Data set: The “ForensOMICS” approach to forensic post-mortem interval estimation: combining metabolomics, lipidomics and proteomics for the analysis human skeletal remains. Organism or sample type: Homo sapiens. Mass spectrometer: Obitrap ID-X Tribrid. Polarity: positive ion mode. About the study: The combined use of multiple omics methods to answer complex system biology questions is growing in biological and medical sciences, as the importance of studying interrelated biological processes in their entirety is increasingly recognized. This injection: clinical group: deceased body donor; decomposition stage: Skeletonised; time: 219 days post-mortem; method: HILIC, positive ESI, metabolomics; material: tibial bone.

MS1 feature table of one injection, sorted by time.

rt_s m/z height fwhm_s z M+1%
20 776.2310 3.2e4 5 - -
20 626.3963 4.5e4 16 - -
24 710.4479 6.6e4 4 - -
24 885.5478 3.9e4 25 - -
24 744.4524 3.8e4 10 - -
24 710.4935 3.6e4 15 - -
25 348.2726 3.5e4 16 - -
26 644.4576 3.5e4 9 - -
27 494.8111 2.5e5 23 - -
27 492.8154 5.4e4 3 - -
28 924.6397 3.5e4 13 - -
28 608.0967 3.3e4 12 - -
29 705.5124 4.3e4 4 - -
29 558.9168 3.7e4 12 - -
30 642.1108 3.4e4 25 - -
31 680.8048 4.2e4 11 - -
33 495.8131 4.1e4 28 - -
33 702.2124 3.3e4 18 - -
34 173.4622 1.8e5 5 - -
34 625.7272 8.6e4 4 3 68
34 622.3946 6.3e4 8 - -
34 479.6430 4.9e4 3 - -
34 521.8277 3.7e4 10 - -
34 658.4754 3.5e4 6 - -
34 446.2592 3.3e4 6 - -
34 850.2493 3.3e4 9 - -
34 509.4595 3.3e4 24 - -
34 727.5255 3.1e4 19 - -
35 651.1200 6.6e4 9 - -
35 600.4309 3.5e4 12 - -
35 512.8213 3.2e4 14 - -
35 521.7715 3.1e4 10 - -
35 158.9637 3.1e4 6 - -
35 501.3822 3.1e4 37 - -
35 583.7438 5.7e4 4 - -
35 568.0295 5.0e4 3 - -
35 528.9062 4.2e4 5 - -
35 558.9164 4.1e4 11 - -
35 945.6499 4.1e4 18 - -
35 543.3392 3.8e4 24 - -
35 553.3540 3.4e4 9 - -
35 172.1521 3.3e4 49 - -
35 776.2305 3.3e4 8 - -
37 519.3757 4.0e4 14 - -
38 173.4606 2.0e5 11 - -
38 864.0364 3.6e4 3 - -
39 370.7356 3.7e4 45 - -
39 489.8150 3.1e4 15 - -
42 655.0786 4.2e4 21 - -
42 705.5126 3.3e4 11 - -
42 564.0708 5.9e4 12 - -
46 139.1226 8.5e4 5 - -
46 585.4435 6.3e4 5 2 86
46 783.5611 5.6e4 8 2 97
46 563.4299 5.4e4 5 2 100
46 548.3635 3.9e4 4 - -
46 946.1511 3.4e4 6 - -
46 509.4598 3.1e4 8 - -
46 372.2592 1.4e5 5 - -
46 328.2323 1.3e5 6 - -
46 284.2061 1.2e5 6 - -
46 416.2851 1.2e5 4 - -
46 629.4696 1.1e5 3 2 81
46 651.4833 1.0e5 3 2 54
46 607.4563 9.8e4 5 - -
46 460.3112 9.7e4 5 - -
46 673.4952 9.5e4 4 2 50
46 695.5085 9.4e4 5 2 69
46 732.4596 8.7e4 3 - -
46 739.5350 7.6e4 5 2 90
46 422.3838 7.4e4 6 - -
46 864.0365 6.5e4 5 - -
46 717.5217 6.2e4 5 2 81
46 582.5922 5.9e4 7 - -
46 504.3371 5.6e4 5 - -
46 167.1538 5.6e4 5 - -
46 761.5473 5.6e4 4 2 118
46 364.3419 5.5e4 2 - -
46 466.4096 5.5e4 5 - -
46 688.4834 4.9e4 6 - -
46 392.3734 4.7e4 19 - -
46 610.6239 4.5e4 5 - -
46 600.4670 4.1e4 21 - -
46 641.7767 4.0e4 11 - -
46 828.5141 4.0e4 15 - -
46 536.4877 4.0e4 5 - -
46 541.4171 3.9e4 3 - -
46 806.0760 3.5e4 3 - -
46 146.1002 3.5e4 60 - -
46 578.3684 3.5e4 13 - -
46 582.7044 3.4e4 2 - -
46 448.4354 3.4e4 4 - -
46 474.2901 3.4e4 17 - -
46 527.4352 3.4e4 9 - -
46 342.2119 3.3e4 24 - -
46 510.0322 3.2e4 4 - -
46 116.1066 3.2e4 5 - -
47 510.4355 4.4e4 6 - -
48 240.1800 7.7e4 6 - -
48 378.3576 5.4e4 5 - -
48 357.3471 3.8e4 6 - -
48 608.0966 3.5e4 12 - -
48 946.6529 3.4e4 6 - -
48 415.2537 3.1e4 8 - -
48 123.0550 3.1e4 11 - -
51 528.9064 4.8e4 35 - -
51 578.7462 3.5e4 28 - -
54 464.3727 4.2e4 15 - -
55 587.4215 3.3e4 6 - -
55 173.4614 2.1e5 2 - -
55 651.4543 9.2e4 4 - -
55 793.0625 8.9e4 7 - -
55 665.7957 7.3e4 4 - -
55 583.7429 6.1e4 7 - -
55 607.4568 5.4e4 9 2 60
55 700.4255 4.6e4 9 - -
55 518.3163 4.5e4 8 - -
55 681.1392 4.0e4 7 - -
55 499.3134 4.0e4 14 - -
55 779.0483 3.8e4 23 - -
55 798.4995 3.7e4 28 - -
55 793.5647 3.7e4 8 - -
55 688.9843 3.5e4 5 - -
55 298.1854 3.4e4 40 - -
55 565.5656 3.3e4 7 - -
55 336.3099 3.2e4 5 - -
55 658.5086 3.1e4 9 - -
55 414.3212 3.1e4 18 - -
58 993.7471 1.2e5 4 1 33
58 865.5950 9.3e4 6 - -
58 598.0847 8.1e4 11 - -
58 848.5139 7.0e4 5 - -
58 820.0115 6.9e4 5 - -
58 924.1380 6.5e4 12 2 76
58 305.1564 5.9e4 16 - -
58 612.7599 5.9e4 12 - -
58 776.4858 5.5e4 2 - -
58 349.1829 5.1e4 8 - -
58 527.4347 4.6e4 9 - -
58 740.0360 4.3e4 11 - -
58 909.6223 4.3e4 2 - -
58 553.3542 4.1e4 5 - -
58 832.5042 4.1e4 8 - -
58 414.7615 4.1e4 6 - -
58 600.3822 3.9e4 8 - -
58 587.3655 3.9e4 8 - -
58 543.8409 3.8e4 5 - -
58 701.5591 3.7e4 12 - -
58 600.4673 3.6e4 42 - -
58 968.1637 3.6e4 11 - -
58 950.7240 3.6e4 34 - -
58 563.4293 3.5e4 6 - -
58 261.1302 3.5e4 14 - -
58 354.2847 3.4e4 12 - -
58 783.5613 3.3e4 7 - -
58 295.2262 3.1e4 38 - -
58 173.4602 2.3e5 2 - -
58 753.9719 9.3e4 18 - -
58 800.5589 7.8e4 5 - -
58 554.3925 7.3e4 4 - -
58 582.3701 6.6e4 3 - -
58 892.5399 5.6e4 6 - -
58 611.7211 5.3e4 11 - -
58 680.8053 4.7e4 13 - -
58 837.0890 4.6e4 11 - -
58 598.4189 4.2e4 65 - -
58 887.6077 4.1e4 9 1 71
58 749.5386 4.1e4 10 - -
58 744.4522 4.0e4 10 - -
58 651.7886 3.9e4 10 - -
58 688.4835 3.8e4 7 - -
58 705.5129 3.4e4 6 - -
58 657.5334 3.3e4 27 - -
58 642.1106 3.2e4 22 - -
58 628.1935 3.2e4 22 - -
59 797.9977 8.1e4 6 - -
59 543.3392 3.5e4 10 - -
59 626.3962 3.3e4 8 - -
59 509.6983 3.3e4 7 - -
61 583.7435 3.5e4 4 - -
61 569.0679 5.1e4 7 - -
61 866.5977 3.5e4 35 - -
62 906.6980 3.4e4 12 - -
63 593.0872 9.7e4 19 - -
63 613.0942 5.3e4 7 - -
63 519.3760 4.9e4 14 - -
63 644.4572 4.3e4 5 - -
63 556.4044 4.1e4 17 - -
63 427.3778 3.7e4 29 - -
63 885.5500 3.3e4 8 - -
63 142.9383 3.2e4 18 - -
64 673.4959 3.7e4 21 - -
66 946.1521 4.4e4 6 - -
66 499.3133 4.1e4 3 - -
66 651.4833 3.3e4 16 - -
66 608.0970 3.1e4 5 - -
69 607.4574 5.5e4 5 - -
69 130.1629 3.7e4 8 - -
69 885.5480 3.6e4 2 - -
69 600.3822 3.6e4 11 - -
71 945.6504 3.7e4 16 - -
72 492.8160 4.3e4 25 - -
72 521.7718 3.2e4 21 - -
73 173.4606 1.4e5 3 - -
73 578.3687 3.1e4 4 - -
74 613.0941 3.2e4 4 - -
74 641.7764 3.8e4 23 - -
75 739.5353 3.4e4 5 - -
77 640.7377 6.6e4 12 - -
77 655.4133 4.0e4 32 - -
77 602.9431 3.8e4 18 - -
77 569.0682 3.4e4 2 - -
77 683.4993 3.3e4 27 - -
77 297.2419 3.2e4 38 - -
77 626.3963 4.1e4 17 - -
81 479.6432 3.9e4 11 - -
82 492.8157 3.4e4 5 - -
82 644.4576 4.2e4 22 - -
82 582.7052 3.2e4 5 - -
83 305.1565 8.8e4 2 - -
83 261.1303 6.9e4 4 - -
83 863.5354 6.5e4 9 - -
83 760.4614 6.5e4 5 - -
83 401.7635 5.8e4 7 - -
83 430.2641 5.7e4 4 - -
83 888.1089 5.2e4 6 - -
83 705.5127 4.9e4 8 - -
83 553.4859 4.6e4 6 - -
83 543.8408 4.5e4 11 - -
83 580.9300 4.4e4 10 - -
83 924.6389 4.1e4 4 - -
83 724.5123 4.0e4 6 - -
83 196.1256 3.9e4 25 - -
83 702.2121 3.4e4 25 - -
83 672.4096 3.1e4 29 - -
84 885.5489 4.0e4 7 - -
84 788.4781 3.4e4 11 - -
85 173.4593 1.4e5 2 - -
85 173.4626 1.4e5 3 - -
85 651.1199 8.1e4 7 - -
85 655.0787 7.6e4 2 - -
85 597.0458 6.6e4 3 - -
85 864.0367 6.1e4 12 2 63
85 945.6488 5.7e4 3 - -
85 651.7892 5.2e4 7 - -
85 887.6075 4.8e4 14 - -
85 702.4999 4.0e4 6 - -
85 859.1021 3.6e4 24 - -
85 832.5041 3.2e4 7 - -
85 284.1780 3.2e4 21 - -
87 519.0417 6.4e4 9 - -
87 866.5978 5.2e4 5 - -
87 489.8155 4.8e4 35 - -
87 613.0943 4.5e4 7 - -
87 600.3821 4.1e4 12 - -
87 392.7490 4.0e4 6 - -
87 379.2490 3.9e4 15 - -
87 627.7696 3.5e4 9 - -
87 906.6978 3.2e4 22 - -
88 749.5382 3.3e4 17 - -
89 484.3798 3.9e4 7 - -
91 710.4943 4.3e4 4 - -
91 569.0682 4.0e4 12 - -
92 217.1049 3.7e4 48 - -
92 130.1619 3.1e4 5 - -
94 530.2462 1.3e5 4 1 27
94 532.2620 9.3e4 5 - -
94 627.2294 6.1e4 5 - -
94 644.2554 4.9e4 4 - -
94 631.2418 4.3e4 3 - -
94 547.2729 3.6e4 4 - -
94 370.7358 3.2e4 18 - -
94 613.0942 3.1e4 5 - -
94 518.2460 5.5e4 5 - -
94 520.2433 5.4e4 3 - -
95 601.2136 1.6e5 5 - -
95 491.2914 1.3e5 5 1 40
95 603.2108 1.1e5 5 1 36
95 424.2744 1.0e5 4 - -
95 534.2590 6.1e4 5 - -
95 618.2396 5.9e4 3 - -
95 521.2568 5.6e4 4 - -
95 426.2713 5.3e4 6 - -
95 584.1872 4.8e4 3 - -
95 620.2369 3.5e4 3 - -
96 414.3211 5.0e4 3 - -
96 523.2539 4.5e4 4 - -
96 289.2367 3.7e4 6 - -
96 586.1839 3.6e4 3 - -
96 776.2307 9.9e4 6 1 69
96 523.4129 8.7e4 3 - -
96 707.4926 8.5e4 5 - -
96 572.9324 6.8e4 5 - -
96 624.1369 6.3e4 3 - -
96 508.2244 4.6e4 3 - -
97 750.5204 8.9e4 5 - -
97 779.0474 4.2e4 23 - -
98 586.3427 1.3e5 4 - -
98 709.3789 1.1e5 7 - -
98 624.4165 7.3e4 5 - -
98 868.6441 6.8e4 2 - -
98 926.6856 6.7e4 3 - -
98 764.5713 6.6e4 4 - -
98 950.6330 6.3e4 3 - -
98 694.4935 5.2e4 3 - -
98 652.4485 5.1e4 4 - -
98 165.8657 4.1e4 3 - -
98 492.3233 2.5e5 4 1 34
98 631.4950 2.0e5 3 1 51
98 620.3961 1.9e5 4 - -
98 475.2963 1.8e5 4 - -
98 607.3905 1.0e5 5 - -
98 839.6238 9.8e4 3 2 62
98 506.4405 9.5e4 5 - -
98 550.4670 9.5e4 4 - -
98 706.4941 7.5e4 3 - -
98 462.4154 6.5e4 3 - -
98 610.1827 6.0e4 2 - -
98 872.7029 5.6e4 3 - -
99 594.4928 1.7e5 3 - -
99 638.5193 1.7e5 4 - -
99 522.4357 1.3e5 9 - -
99 531.3701 1.3e5 3 - -
99 536.4513 1.1e5 3 - -
99 624.5039 1.1e5 3 - -
99 580.4776 1.1e5 3 - -
99 568.7337 9.7e4 4 - -
99 470.4197 9.5e4 3 - -
99 519.1378 8.4e4 3 - -
99 577.4462 8.3e4 3 - -
99 371.3156 7.8e4 5 - -
99 696.4754 5.2e4 3 - -
99 522.4719 2.5e5 4 1 39
99 726.5714 2.4e5 5 1 57
99 682.5454 2.3e5 3 1 35
99 770.6343 2.3e5 4 1 53
99 566.4615 2.1e5 3 - -
99 537.1483 2.1e5 3 1 57
99 814.6608 2.0e5 3 1 56
99 442.3887 1.7e5 4 - -
99 478.4460 1.6e5 3 - -
99 858.6864 1.6e5 3 - -
99 610.4884 1.5e5 3 - -
99 726.6081 1.5e5 3 - -
99 902.7138 1.4e5 3 - -
99 580.5140 1.4e5 3 - -
99 548.4261 1.2e5 2 - -
99 682.5812 1.2e5 3 - -
99 518.3741 1.1e5 3 - -
99 668.5304 9.5e4 4 - -
99 519.3746 9.4e4 4 - -
99 478.4100 9.0e4 3 - -
99 461.4197 8.2e4 2 - -
99 810.6027 6.9e4 3 2 79
99 656.2253 6.2e4 3 3 100
100 698.5404 2.4e5 4 - -
100 499.3963 2.0e5 3 - -
100 654.5150 1.8e5 3 1 48
100 888.6958 1.6e5 4 1 48
100 536.4875 1.5e5 3 - -
100 425.2145 1.4e5 3 - -
100 874.6827 1.3e5 4 1 66
100 932.7227 1.1e5 3 - -
100 391.2841 7.8e4 3 - -
100 508.4206 5.5e4 2 - -
100 830.6556 2.1e5 5 1 63
100 742.5660 1.9e5 5 - -
100 223.0632 1.7e5 5 - -
100 519.4042 1.1e5 4 - -
100 297.0817 1.0e5 4 - -
100 422.3476 8.8e4 3 - -
100 455.3706 8.5e4 4 - -
100 480.1565 8.3e4 2 - -
100 329.1588 7.7e4 2 - -
100 414.3576 5.7e4 3 - -
101 389.3627 2.5e5 3 - -
101 786.5912 2.4e5 4 1 49
101 149.0229 2.4e5 5 - -
101 946.7015 2.4e5 5 1 71
101 990.7276 2.2e5 4 1 72
101 445.1197 2.1e5 3 1 37
101 369.1251 1.7e5 2 - -
101 279.1585 1.5e5 4 - -
101 463.3991 1.4e5 5 - -
101 477.4139 1.2e5 4 - -
101 406.3891 1.1e5 3 - -
101 406.2797 1.0e5 4 - -
101 441.3550 1.0e5 4 - -
101 521.1173 7.9e4 2 - -
102 554.4616 2.5e5 6 - -
102 874.6431 2.2e5 4 1 37
102 918.6695 2.2e5 4 1 60
102 758.5972 2.1e5 6 1 34
102 802.6229 1.5e5 2 - -
102 163.0750 1.5e5 3 - -
102 504.3817 1.3e5 5 - -
102 491.4300 7.3e4 5 - -
102 962.6959 1.8e5 3 - -
102 727.5343 1.7e5 6 - -
102 642.5134 1.1e5 7 - -
